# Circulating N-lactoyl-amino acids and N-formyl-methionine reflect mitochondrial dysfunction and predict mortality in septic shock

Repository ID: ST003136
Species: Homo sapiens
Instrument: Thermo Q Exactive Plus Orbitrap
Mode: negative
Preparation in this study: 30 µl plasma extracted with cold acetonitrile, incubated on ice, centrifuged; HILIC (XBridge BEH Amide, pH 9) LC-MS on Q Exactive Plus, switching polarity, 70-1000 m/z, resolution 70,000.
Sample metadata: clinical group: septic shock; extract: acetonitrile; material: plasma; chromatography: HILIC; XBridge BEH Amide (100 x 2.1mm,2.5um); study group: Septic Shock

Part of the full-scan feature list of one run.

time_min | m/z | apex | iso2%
2.71 | 142.999 | 4.9e4 | -
2.71 | 233.104 | 3.7e4 | -
2.71 | 226.013 | 2.8e4 | -
2.74 | 227.087 | 2.1e5 | -
2.74 | 130.011 | 1.2e5 | -
2.74 | 165.092 | 1.2e5 | -
2.74 | 86.970 | 1.1e5 | -
2.74 | 117.051 | 8.3e4 | -
2.74 | 119.068 | 4.6e4 | -
2.74 | 212.981 | 3.3e4 | -
2.76 | 125.036 | 3.1e5 | -
2.76 | 203.027 | 2.3e5 | -
2.76 | 221.067 | 2.2e5 | -
2.76 | 205.039 | 3.6e4 | -
2.78 | 257.078 | 7.3e5 | -
2.78 | 167.066 | 1.7e5 | -
2.78 | 203.043 | 1.1e5 | -
2.78 | 197.022 | 1.1e5 | -
2.78 | 141.044 | 6.7e4 | -
2.78 | 144.967 | 6.6e4 | -
2.78 | 349.242 | 5.1e4 | -
2.78 | 368.105 | 5.0e4 | -
2.78 | 173.009 | 4.7e4 | -
2.78 | 160.044 | 4.5e4 | -
2.78 | 118.005 | 3.5e4 | -
2.78 | 170.057 | 3.2e4 | -
2.78 | 245.231 | 3.1e4 | -
2.78 | 346.089 | 3.1e4 | -
2.78 | 118.970 | 3.0e4 | -
2.80 | 442.122 | 6.8e5 | -
2.80 | 197.007 | 2.9e5 | -
2.80 | 161.046 | 2.4e5 | -
2.80 | 317.099 | 1.1e5 | -
2.80 | 147.978 | 6.5e4 | -
2.80 | 225.009 | 6.5e4 | -
2.80 | 345.094 | 5.6e4 | -
2.80 | 145.026 | 4.9e4 | -
2.80 | 266.040 | 4.6e4 | -
2.80 | 358.053 | 4.3e4 | -
2.80 | 391.062 | 3.5e4 | -
2.80 | 313.025 | 3.0e4 | -
2.80 | 237.973 | 3.0e4 | -
2.80 | 199.019 | 2.8e4 | -
2.82 | 126.031 | 6.4e5 | -
2.82 | 200.017 | 5.3e5 | -
2.82 | 320.074 | 2.2e5 | -
2.82 | 376.064 | 1.4e5 | -
2.82 | 269.014 | 1.1e5 | -
2.82 | 206.018 | 9.7e4 | -
2.82 | 218.989 | 6.6e4 | -
2.82 | 90.010 | 6.6e4 | -
2.82 | 215.990 | 5.5e4 | -
2.82 | 151.997 | 4.3e4 | -
2.82 | 199.038 | 4.1e4 | -
2.82 | 377.095 | 3.5e4 | -
2.82 | 294.035 | 3.5e4 | -
2.82 | 219.001 | 3.0e4 | -
2.82 | 297.045 | 2.9e4 | -
2.82 | 152.083 | 2.6e4 | -
2.84 | 118.059 | 7.3e5 | -
2.84 | 143.108 | 5.8e5 | -
2.84 | 169.012 | 2.8e5 | -
2.84 | 172.022 | 2.5e5 | -
2.84 | 127.001 | 1.9e5 | -
2.84 | 197.051 | 7.4e4 | -
2.84 | 344.121 | 5.3e4 | -
2.84 | 185.034 | 4.9e4 | -
2.86 | 159.078 | 5.9e5 | -
2.86 | 195.054 | 2.0e5 | -
2.86 | 125.025 | 2.0e5 | -
2.86 | 155.071 | 1.5e5 | -
2.86 | 219.099 | 9.1e4 | -
2.86 | 353.066 | 9.0e4 | -
2.86 | 106.041 | 8.9e4 | -
2.86 | 196.048 | 5.1e4 | -
2.86 | 163.061 | 4.6e4 | -
2.88 | 283.962 | 6.3e4 | -
2.88 | 227.054 | 4.9e4 | -
2.88 | 685.248 | 4.7e4 | -
2.88 | 254.016 | 4.2e4 | -
2.88 | 633.351 | 4.1e4 | -
2.88 | 310.015 | 3.2e4 | -
2.88 | 74.033 | 3.1e4 | -
2.88 | 101.981 | 3.0e4 | -
2.88 | 204.979 | 3.0e4 | -
2.90 | 247.032 | 9.7e4 | -
2.90 | 328.115 | 4.5e4 | -
2.90 | 230.064 | 4.3e4 | -
2.90 | 157.050 | 4.2e4 | -
2.90 | 155.006 | 4.1e4 | -
2.90 | 135.020 | 4.1e4 | -
2.90 | 575.288 | 4.0e4 | -
2.90 | 597.232 | 3.9e4 | -
2.90 | 104.026 | 3.3e4 | -
2.90 | 414.129 | 3.0e4 | -
2.92 | 128.035 | 2.6e5 | -
2.92 | 99.009 | 2.1e5 | -
2.92 | 199.059 | 5.6e4 | -
2.94 | 309.102 | 5.8e5 | 4
2.94 | 117.052 | 1.0e5 | -
